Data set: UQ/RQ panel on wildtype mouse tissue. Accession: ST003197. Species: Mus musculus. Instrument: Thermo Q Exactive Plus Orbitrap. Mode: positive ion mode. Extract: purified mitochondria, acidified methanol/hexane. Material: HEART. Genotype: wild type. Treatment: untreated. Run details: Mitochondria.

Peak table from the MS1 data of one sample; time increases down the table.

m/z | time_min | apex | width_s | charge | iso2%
703.543 | 4.81 | 4.7e4 | 9 | - | -
672.512 | 4.81 | 4.2e4 | 11 | - | -
874.726 | 4.81 | 3.4e4 | 5 | - | -
689.517 | 4.81 | 3.3e4 | 7 | - | -
741.654 | 4.81 | 3.2e4 | 4 | - | -
719.543 | 4.81 | 2.4e4 | 11 | - | -
679.579 | 4.81 | 2.4e4 | 2 | - | -
649.614 | 4.81 | 2.4e4 | 9 | - | -
666.632 | 4.82 | 6.8e4 | 7 | 1 | -
668.612 | 4.82 | 6.2e4 | 6 | 1 | 14
716.537 | 4.82 | 3.2e4 | 21 | - | -
881.746 | 4.82 | 3.2e4 | 4 | - | -
974.731 | 4.82 | 2.6e4 | 4 | - | -
608.580 | 4.82 | 2.1e4 | 6 | - | -
616.574 | 4.83 | 6.2e4 | 6 | - | -
848.741 | 4.83 | 5.8e4 | 6 | - | -
806.732 | 4.83 | 5.4e4 | 6 | - | -
705.505 | 4.83 | 5.3e4 | 6 | - | -
913.746 | 4.83 | 4.9e4 | 2 | - | -
908.735 | 4.83 | 3.8e4 | 2 | - | -
948.752 | 4.83 | 3.4e4 | 5 | - | -
781.604 | 4.83 | 3.0e4 | 7 | - | -
772.637 | 4.83 | 2.9e4 | 6 | - | -
726.614 | 4.83 | 2.8e4 | 10 | - | -
673.617 | 4.83 | 2.5e4 | 6 | - | -
807.718 | 4.83 | 2.2e4 | 4 | - | -
810.693 | 4.83 | 2.0e4 | 5 | - | -
744.592 | 4.84 | 7.4e4 | 6 | - | -
624.607 | 4.84 | 5.9e4 | 7 | - | -
640.614 | 4.84 | 5.4e4 | 2 | - | -
740.644 | 4.84 | 4.9e4 | 7 | - | -
642.601 | 4.84 | 3.2e4 | 5 | - | -
710.645 | 4.84 | 2.3e4 | 2 | - | -
715.627 | 4.84 | 2.3e4 | 7 | - | -
707.659 | 4.84 | 1.8e4 | 7 | - | -
601.461 | 4.84 | 1.7e4 | 7 | - | -
738.658 | 4.86 | 7.2e4 | 3 | - | -
739.645 | 4.86 | 5.2e4 | 3 | - | -
717.556 | 4.86 | 5.1e4 | 6 | - | -
653.507 | 4.86 | 4.2e4 | 4 | 1 | -
812.637 | 4.86 | 3.3e4 | 5 | - | -
718.549 | 4.86 | 2.6e4 | 4 | - | -
835.578 | 4.86 | 2.6e4 | 6 | - | -
619.533 | 4.86 | 1.9e4 | 6 | - | -
980.789 | 4.86 | 1.7e4 | 17 | - | -
842.680 | 4.87 | 5.6e4 | 9 | - | -
705.645 | 4.87 | 5.4e4 | 4 | - | -
738.539 | 4.87 | 5.3e4 | 5 | - | -
712.614 | 4.87 | 4.9e4 | 7 | - | -
730.655 | 4.87 | 4.4e4 | 4 | - | -
920.719 | 4.87 | 4.1e4 | 6 | - | -
660.491 | 4.87 | 3.9e4 | 51 | - | -
894.719 | 4.87 | 3.8e4 | 5 | - | -
659.474 | 4.87 | 3.5e4 | 2 | - | -
847.624 | 4.87 | 3.2e4 | 9 | - | -
938.761 | 4.87 | 3.1e4 | 2 | - | -
844.682 | 4.87 | 2.7e4 | 5 | - | -
950.749 | 4.87 | 2.3e4 | 5 | - | -
749.535 | 4.87 | 2.1e4 | 6 | - | -
988.762 | 4.87 | 1.8e4 | 7 | - | -
735.550 | 4.88 | 5.9e4 | 5 | - | -
743.590 | 4.88 | 5.9e4 | 4 | - | -
663.269 | 4.88 | 4.1e4 | 6 | 1 | -
775.577 | 4.88 | 3.5e4 | 6 | - | -
815.654 | 4.88 | 3.3e4 | 3 | - | -
777.566 | 4.88 | 2.6e4 | 10 | - | -
641.590 | 4.88 | 2.4e4 | 9 | - | -
728.616 | 4.88 | 2.3e4 | 4 | - | -
639.493 | 4.88 | 2.0e4 | 4 | - | -
669.598 | 4.88 | 1.9e4 | 4 | - | -
762.686 | 4.89 | 4.4e4 | 4 | 1 | -
621.449 | 4.89 | 4.4e4 | 6 | - | -
632.632 | 4.89 | 3.6e4 | 7 | 1 | -
931.694 | 4.89 | 3.5e4 | 4 | - | -
933.714 | 4.89 | 3.4e4 | 5 | - | -
892.681 | 4.89 | 3.1e4 | 7 | - | -
859.684 | 4.89 | 2.8e4 | 4 | - | -
810.707 | 4.89 | 2.6e4 | 7 | - | -
889.694 | 4.89 | 2.4e4 | 7 | - | -
872.729 | 4.89 | 2.0e4 | 6 | - | -
714.637 | 4.89 | 1.8e4 | 7 | - | -
802.423 | 4.90 | 4.2e4 | 2 | - | -
804.713 | 4.90 | 3.6e4 | 3 | - | -
905.678 | 4.90 | 2.5e4 | 4 | - | -
832.638 | 4.90 | 2.4e4 | 5 | - | -
655.380 | 4.90 | 2.3e4 | 23 | 1 | -
611.358 | 4.90 | 2.1e4 | 6 | - | -
865.627 | 4.91 | 7.3e4 | 6 | 1 | -
606.593 | 4.91 | 4.2e4 | 5 | 1 | -
688.520 | 4.91 | 3.3e4 | 14 | - | -
960.764 | 4.91 | 3.2e4 | 4 | - | -
879.589 | 4.91 | 2.7e4 | 7 | - | -
699.405 | 4.91 | 1.6e4 | 6 | - | -
794.634 | 4.92 | 6.4e4 | 4 | - | -
756.616 | 4.92 | 3.5e4 | 5 | - | -
773.595 | 4.92 | 2.1e4 | 4 | - | -
747.566 | 4.92 | 2.1e4 | 5 | - | -
795.650 | 4.93 | 4.3e4 | 3 | - | -
757.614 | 4.93 | 3.4e4 | 2 | - | -
625.597 | 4.93 | 2.5e4 | 6 | - | -
854.585 | 4.93 | 1.8e4 | 5 | - | -
653.642 | 4.94 | 3.2e4 | 4 | - | -
671.604 | 4.94 | 3.2e4 | 5 | - | -
768.649 | 4.94 | 2.6e4 | 7 | - | -
954.784 | 4.94 | 2.6e4 | 6 | - | -
667.531 | 4.94 | 2.1e4 | 4 | - | -
686.644 | 4.95 | 6.2e4 | 4 | - | -
644.497 | 4.95 | 5.5e4 | 294 | - | -
882.705 | 4.95 | 3.2e4 | 16 | - | -
954.765 | 4.95 | 3.2e4 | 19 | - | -
959.751 | 4.95 | 2.9e4 | 4 | - | -
967.746 | 4.95 | 2.9e4 | 6 | - | -
694.648 | 4.95 | 2.6e4 | 11 | - | -
815.651 | 4.95 | 2.6e4 | 4 | - | -
742.637 | 4.95 | 2.4e4 | 3 | - | -
774.254 | 4.95 | 1.6e4 | 2 | - | -
823.686 | 4.95 | 1.6e4 | 4 | - | -
728.637 | 4.95 | 1.6e4 | 3 | - | -
864.272 | 4.96 | 5.1e4 | 4 | - | -
920.743 | 4.96 | 4.7e4 | 6 | 1 | -
666.639 | 4.96 | 4.1e4 | 14 | - | -
644.210 | 4.96 | 3.6e4 | 30 | - | -
687.630 | 4.96 | 3.5e4 | 5 | - | -
866.270 | 4.96 | 3.1e4 | 4 | - | -
787.618 | 4.96 | 3.1e4 | 4 | - | -
696.648 | 4.96 | 2.9e4 | 15 | - | -
748.549 | 4.96 | 2.9e4 | 5 | - | -
661.498 | 4.96 | 2.4e4 | 19 | - | -
676.631 | 4.96 | 2.3e4 | 12 | 1 | -
697.625 | 4.96 | 2.3e4 | 10 | - | -
719.547 | 4.96 | 2.1e4 | 11 | - | -
657.591 | 4.96 | 1.9e4 | 8 | - | -
649.439 | 4.96 | 1.8e4 | 4 | - | -
817.676 | 4.96 | 1.6e4 | 6 | - | -
778.672 | 4.97 | 5.0e4 | 7 | - | -
871.740 | 4.97 | 5.0e4 | 8 | 1 | -
718.663 | 4.97 | 4.5e4 | 5 | 1 | -
830.689 | 4.97 | 4.4e4 | 4 | - | -
764.715 | 4.97 | 3.5e4 | 10 | - | -
637.640 | 4.97 | 3.0e4 | 10 | - | -
960.741 | 4.97 | 2.9e4 | 6 | - | -
641.503 | 4.97 | 2.1e4 | 3 | - | -
715.638 | 4.97 | 1.8e4 | 9 | - | -
711.547 | 4.98 | 7.4e4 | 4 | - | -
617.605 | 4.98 | 4.5e4 | 4 | - | -
865.683 | 4.98 | 4.4e4 | 7 | - | -
804.692 | 4.98 | 3.9e4 | 6 | 1 | -
908.709 | 4.98 | 3.7e4 | 10 | - | -
894.717 | 4.98 | 3.3e4 | 5 | - | -
809.609 | 4.98 | 3.1e4 | 2 | - | -
782.682 | 4.98 | 2.6e4 | 8 | - | -
856.709 | 4.98 | 2.5e4 | 4 | - | -
709.639 | 4.98 | 1.6e4 | 7 | - | -
647.457 | 4.99 | 6.7e4 | 4 | - | -
648.469 | 4.99 | 4.3e4 | 5 | - | -
783.609 | 4.99 | 4.1e4 | 5 | - | -
769.666 | 4.99 | 3.1e4 | 3 | - | -
755.658 | 4.99 | 2.6e4 | 10 | - | -
801.581 | 4.99 | 2.4e4 | 2 | - | -
776.698 | 4.99 | 2.2e4 | 7 | - | -
748.693 | 4.99 | 2.1e4 | 10 | - | -
709.386 | 4.99 | 1.9e4 | 3 | - | -
640.584 | 4.99 | 1.8e4 | 30 | - | -
765.700 | 4.99 | 1.7e4 | 20 | - | -
906.789 | 5.00 | 6.4e4 | 7 | - | -
860.738 | 5.00 | 5.8e4 | 5 | 1 | -
892.695 | 5.00 | 5.5e4 | 4 | - | -
933.691 | 5.00 | 5.3e4 | 9 | - | -
852.727 | 5.00 | 5.2e4 | 10 | - | -
877.738 | 5.00 | 5.2e4 | 7 | - | -
851.721 | 5.00 | 4.7e4 | 10 | - | -
945.754 | 5.00 | 4.6e4 | 6 | - | -
678.642 | 5.00 | 4.4e4 | 6 | 1 | -
834.747 | 5.00 | 4.2e4 | 13 | - | -
757.606 | 5.00 | 4.2e4 | 4 | - | -
808.716 | 5.00 | 4.0e4 | 9 | - | -
929.761 | 5.00 | 4.0e4 | 9 | - | -
866.693 | 5.00 | 3.9e4 | 7 | - | -
752.651 | 5.00 | 3.9e4 | 7 | 1 | 74
826.685 | 5.00 | 3.9e4 | 6 | - | -
879.774 | 5.00 | 3.9e4 | 3 | - | -
760.565 | 5.00 | 3.6e4 | 6 | - | -
776.715 | 5.00 | 3.5e4 | 6 | - | -
736.679 | 5.00 | 3.4e4 | 10 | 1 | -
713.640 | 5.00 | 3.1e4 | 3 | - | -
956.762 | 5.00 | 3.0e4 | 10 | - | -
811.707 | 5.00 | 3.0e4 | 3 | - | -
710.654 | 5.00 | 2.9e4 | 9 | - | -
731.600 | 5.00 | 2.9e4 | 7 | - | -
690.526 | 5.00 | 2.8e4 | 21 | - | -
777.582 | 5.00 | 2.8e4 | 6 | - | -
957.737 | 5.00 | 2.8e4 | 7 | - | -
663.637 | 5.00 | 2.4e4 | 8 | - | -
978.761 | 5.00 | 2.4e4 | 9 | - | -
762.708 | 5.00 | 2.3e4 | 3 | - | -
750.686 | 5.00 | 2.2e4 | 10 | 1 | -
704.507 | 5.00 | 2.2e4 | 4 | 1 | -
665.660 | 5.00 | 1.8e4 | 4 | - | -
704.633 | 5.00 | 1.6e4 | 4 | - | -
692.653 | 5.01 | 4.4e4 | 10 | 1 | -
907.663 | 5.01 | 4.4e4 | 6 | - | -
788.608 | 5.01 | 4.2e4 | 24 | - | -
975.753 | 5.01 | 4.0e4 | 7 | - | -
774.448 | 5.01 | 3.9e4 | 49 | - | -
668.625 | 5.01 | 3.8e4 | 11 | - | -
611.350 | 5.01 | 3.5e4 | 6 | - | -
669.421 | 5.01 | 3.4e4 | 20 | - | -
889.676 | 5.01 | 3.2e4 | 7 | - | -
610.392 | 5.01 | 2.9e4 | 3 | - | -
924.782 | 5.01 | 2.6e4 | 6 | - | -
879.610 | 5.01 | 2.3e4 | 7 | - | -
797.137 | 5.01 | 2.2e4 | 4 | - | -
984.785 | 5.01 | 2.1e4 | 12 | - | -
757.466 | 5.01 | 1.9e4 | 9 | - | -
677.485 | 5.01 | 1.8e4 | 9 | - | -
743.650 | 5.02 | 2.5e4 | 7 | - | -
977.727 | 5.02 | 2.3e4 | 5 | - | -
864.653 | 5.02 | 1.6e4 | 4 | - | -
990.744 | 5.03 | 4.5e4 | 4 | 1 | 53
800.677 | 5.03 | 3.1e4 | 6 | - | -
826.157 | 5.03 | 2.2e4 | 6 | - | -
744.597 | 5.04 | 6.2e4 | 5 | - | -
885.723 | 5.04 | 6.0e4 | 19 | - | -
902.709 | 5.04 | 5.9e4 | 3 | - | -
900.733 | 5.04 | 5.8e4 | 9 | 1 | -
621.436 | 5.04 | 5.1e4 | 8 | - | -
672.526 | 5.04 | 4.8e4 | 175 | - | -
929.747 | 5.04 | 3.8e4 | 7 | - | -
687.405 | 5.04 | 3.8e4 | 10 | - | -
923.777 | 5.04 | 3.6e4 | 10 | - | -
876.762 | 5.04 | 3.6e4 | 4 | - | -
973.728 | 5.04 | 3.6e4 | 13 | - | -
756.646 | 5.04 | 3.4e4 | 4 | - | -
749.550 | 5.04 | 3.1e4 | 8 | - | -
924.762 | 5.04 | 3.1e4 | 5 | - | -
971.768 | 5.04 | 3.1e4 | 7 | - | -
780.704 | 5.04 | 2.9e4 | 10 | - | -
874.745 | 5.04 | 2.9e4 | 9 | - | -
776.575 | 5.04 | 2.4e4 | 7 | - | -
673.520 | 5.04 | 2.0e4 | 17 | - | -
645.495 | 5.04 | 2.0e4 | 6 | - | -
739.672 | 5.04 | 1.8e4 | 6 | - | -
763.579 | 5.04 | 1.8e4 | 4 | - | -
707.486 | 5.04 | 1.7e4 | 26 | - | -
733.543 | 5.04 | 1.6e4 | 5 | - | -
674.631 | 5.05 | 7.4e4 | 6 | 1 | -
926.741 | 5.05 | 5.7e4 | 11 | - | -
922.762 | 5.05 | 4.9e4 | 2 | - | -
901.713 | 5.05 | 4.5e4 | 13 | - | -
820.720 | 5.05 | 4.3e4 | 3 | 1 | -
925.704 | 5.05 | 4.0e4 | 10 | - | -
656.522 | 5.05 | 3.5e4 | 6 | - | -
696.657 | 5.05 | 3.2e4 | 3 | - | -
621.545 | 5.05 | 3.0e4 | 4 | - | -
955.742 | 5.05 | 3.0e4 | 5 | - | -
834.605 | 5.05 | 2.8e4 | 5 | - | -
734.709 | 5.05 | 2.7e4 | 3 | - | -
669.623 | 5.05 | 2.0e4 | 3 | - | -
988.784 | 5.05 | 1.7e4 | 10 | - | -
833.589 | 5.06 | 6.8e4 | 6 | - | -
815.639 | 5.06 | 5.9e4 | 4 | 1 | -
927.731 | 5.06 | 5.5e4 | 14 | - | -
962.781 | 5.06 | 4.6e4 | 6 | 1 | -
857.693 | 5.06 | 4.4e4 | 9 | - | -
784.669 | 5.06 | 4.2e4 | 4 | - | -
856.697 | 5.06 | 4.2e4 | 7 | - | -
785.669 | 5.06 | 4.0e4 | 3 | - | -
830.669 | 5.06 | 3.7e4 | 6 | - | -
948.720 | 5.06 | 3.4e4 | 7 | - | -
782.695 | 5.06 | 2.7e4 | 17 | - | -
834.225 | 5.06 | 2.7e4 | 5 | 1 | -
651.640 | 5.06 | 2.5e4 | 7 | - | -
731.493 | 5.06 | 2.5e4 | 6 | - | -
725.558 | 5.06 | 2.3e4 | 4 | - | -
790.573 | 5.06 | 2.3e4 | 7 | - | -
618.610 | 5.06 | 2.3e4 | 4 | 1 | -
781.695 | 5.06 | 2.1e4 | 10 | - | -
735.698 | 5.06 | 1.9e4 | 7 | - | -
649.443 | 5.06 | 1.6e4 | 15 | - | -
810.696 | 5.07 | 5.9e4 | 4 | 1 | -
968.762 | 5.07 | 4.3e4 | 15 | - | -
951.709 | 5.07 | 3.9e4 | 10 | - | -
854.707 | 5.07 | 3.7e4 | 4 | - | -
837.718 | 5.07 | 3.6e4 | 3 | 1 | -
732.678 | 5.07 | 3.3e4 | 6 | - | -
708.651 | 5.07 | 3.0e4 | 3 | - | -
855.174 | 5.07 | 3.0e4 | 4 | - | -
722.655 | 5.07 | 2.5e4 | 4 | - | -
724.661 | 5.07 | 2.4e4 | 9 | - | -
835.590 | 5.07 | 2.3e4 | 10 | - | -
742.529 | 5.07 | 1.7e4 | 6 | - | -
817.471 | 5.08 | 5.2e4 | 9 | - | -
832.719 | 5.08 | 3.8e4 | 4 | - | -
733.678 | 5.08 | 2.8e4 | 5 | - | -
844.708 | 5.08 | 2.3e4 | 10 | 1 | -
777.585 | 5.08 | 2.2e4 | 18 | - | -
826.701 | 5.08 | 2.1e4 | 7 | - | -
810.559 | 5.09 | 2.5e4 | 5 | - | -
996.784 | 5.09 | 1.9e4 | 13 | - | -
689.519 | 5.09 | 1.8e4 | 10 | - | -
653.636 | 5.10 | 4.6e4 | 11 | - | -
667.521 | 5.10 | 2.6e4 | 6 | - | -
884.198 | 5.10 | 2.3e4 | 6 | - | -
796.670 | 5.11 | 6.4e4 | 7 | - | -
770.655 | 5.11 | 6.2e4 | 6 | - | -
907.690 | 5.11 | 5.8e4 | 7 | 1 | -
775.600 | 5.11 | 5.0e4 | 4 | - | -
644.599 | 5.11 | 4.7e4 | 7 | 1 | -
876.736 | 5.11 | 4.0e4 | 3 | - | -
801.608 | 5.11 | 3.9e4 | 5 | - | -
882.687 | 5.11 | 3.0e4 | 4 | - | -
956.782 | 5.11 | 2.8e4 | 8 | - | -
823.687 | 5.11 | 2.8e4 | 5 | - | -
808.727 | 5.11 | 2.6e4 | 4 | - | -
707.667 | 5.11 | 1.9e4 | 9 | - | -
940.754 | 5.12 | 5.3e4 | 5 | - | -
933.702 | 5.12 | 5.2e4 | 4 | 1 | -
861.678 | 5.12 | 4.6e4 | 3 | - | -
870.720 | 5.12 | 3.7e4 | 22 | - | -
846.751 | 5.12 | 2.0e4 | 17 | - | -
946.736 | 5.13 | 4.1e4 | 17 | - | -
705.511 | 5.13 | 3.2e4 | 8 | 1 | -
956.792 | 5.13 | 2.8e4 | 4 | - | -
787.635 | 5.13 | 2.5e4 | 7 | - | -
715.598 | 5.13 | 2.2e4 | 4 | - | -
643.518 | 5.13 | 1.7e4 | 4 | - | -
873.734 | 5.13 | 1.6e4 | 6 | - | -
739.577 | 5.14 | 4.7e4 | 4 | - | -
945.739 | 5.14 | 3.7e4 | 7 | - | -
764.696 | 5.14 | 3.2e4 | 4 | - | -
755.541 | 5.14 | 3.2e4 | 5 | - | -
722.667 | 5.14 | 3.1e4 | 10 | 1 | 69
816.668 | 5.14 | 2.9e4 | 7 | - | -
810.728 | 5.14 | 2.7e4 | 7 | - | -
690.518 | 5.14 | 1.9e4 | 5 | - | -
668.642 | 5.15 | 5.7e4 | 6 | 1 | -
729.547 | 5.15 | 5.4e4 | 5 | - | -
730.557 | 5.15 | 4.8e4 | 6 | - | -
785.632 | 5.15 | 3.4e4 | 8 | - | -
736.659 | 5.15 | 3.4e4 | 2 | 1 | -
953.730 | 5.15 | 3.3e4 | 9 | - | -
703.412 | 5.15 | 2.9e4 | 23 | - | -
830.681 | 5.15 | 2.8e4 | 10 | - | -
955.765 | 5.15 | 2.7e4 | 6 | - | -
913.221 | 5.15 | 2.3e4 | 6 | - | -
762.690 | 5.15 | 2.2e4 | 10 | 1 | -
767.520 | 5.15 | 2.0e4 | 7 | - | -
759.592 | 5.15 | 1.8e4 | 11 | - | -
608.590 | 5.15 | 1.8e4 | 10 | - | -
647.431 | 5.15 | 1.7e4 | 4 | - | -
832.709 | 5.16 | 4.4e4 | 4 | - | -
669.538 | 5.16 | 4.3e4 | 4 | - | -
948.737 | 5.16 | 4.1e4 | 6 | - | -
641.588 | 5.16 | 3.9e4 | 12 | 1 | -
843.700 | 5.16 | 3.6e4 | 18 | - | -
972.753 | 5.16 | 3.0e4 | 15 | - | -
812.650 | 5.16 | 2.9e4 | 4 | - | -
748.541 | 5.16 | 2.5e4 | 15 | - | -
726.452 | 5.16 | 2.4e4 | 10 | - | -
611.352 | 5.16 | 1.9e4 | 23 | - | -
792.722 | 5.16 | 1.8e4 | 5 | - | -
858.711 | 5.17 | 6.0e4 | 19 | 1 | -
883.685 | 5.17 | 5.1e4 | 6 | - | -
815.676 | 5.17 | 4.5e4 | 10 | - | -
688.646 | 5.17 | 3.9e4 | 5 | 1 | -
974.740 | 5.17 | 2.6e4 | 11 | - | -
807.700 | 5.17 | 2.4e4 | 5 | - | -
728.564 | 5.17 | 2.3e4 | 3 | - | -
833.737 | 5.17 | 1.8e4 | 6 | - | -
916.709 | 5.18 | 7.4e4 | 9 | - | -
935.703 | 5.18 | 4.6e4 | 8 | - | -
780.689 | 5.18 | 3.6e4 | 12 | - | -
670.524 | 5.18 | 1.9e4 | 7 | - | -
710.629 | 5.19 | 3.5e4 | 6 | - | -
837.734 | 5.19 | 3.3e4 | 8 | - | -
706.667 | 5.19 | 3.3e4 | 16 | 1 | -
810.547 | 5.19 | 2.9e4 | 15 | - | -
942.238 | 5.19 | 1.9e4 | 6 | - | -
694.655 | 5.19 | 1.8e4 | 7 | - | -
703.530 | 5.20 | 5.0e4 | 4 | - | -
688.539 | 5.20 | 4.4e4 | 2 | - | -
704.522 | 5.20 | 3.2e4 | 9 | - | -
684.623 | 5.20 | 2.9e4 | 4 | 1 | -
857.687 | 5.20 | 2.8e4 | 5 | - | -
792.559 | 5.20 | 2.2e4 | 9 | - | -
746.705 | 5.20 | 2.0e4 | 4 | - | -
963.772 | 5.20 | 2.0e4 | 6 | - | -
615.485 | 5.20 | 1.9e4 | 19 | - | -
762.561 | 5.20 | 1.6e4 | 10 | - | -
818.621 | 5.20 | 1.6e4 | 6 | - | -
657.599 | 5.21 | 3.1e4 | 5 | - | -
757.675 | 5.21 | 2.0e4 | 4 | 1 | -
959.770 | 5.21 | 1.8e4 | 9 | - | -
971.260 | 5.21 | 1.8e4 | 7 | - | -
746.691 | 5.21 | 1.6e4 | 25 | - | -
756.673 | 5.21 | 1.6e4 | 18 | - | -
825.662 | 5.22 | 5.8e4 | 5 | 1 | -
824.652 | 5.22 | 5.3e4 | 4 | - | -
814.652 | 5.22 | 4.2e4 | 6 | - | -
796.543 | 5.22 | 3.7e4 | 5 | - | -
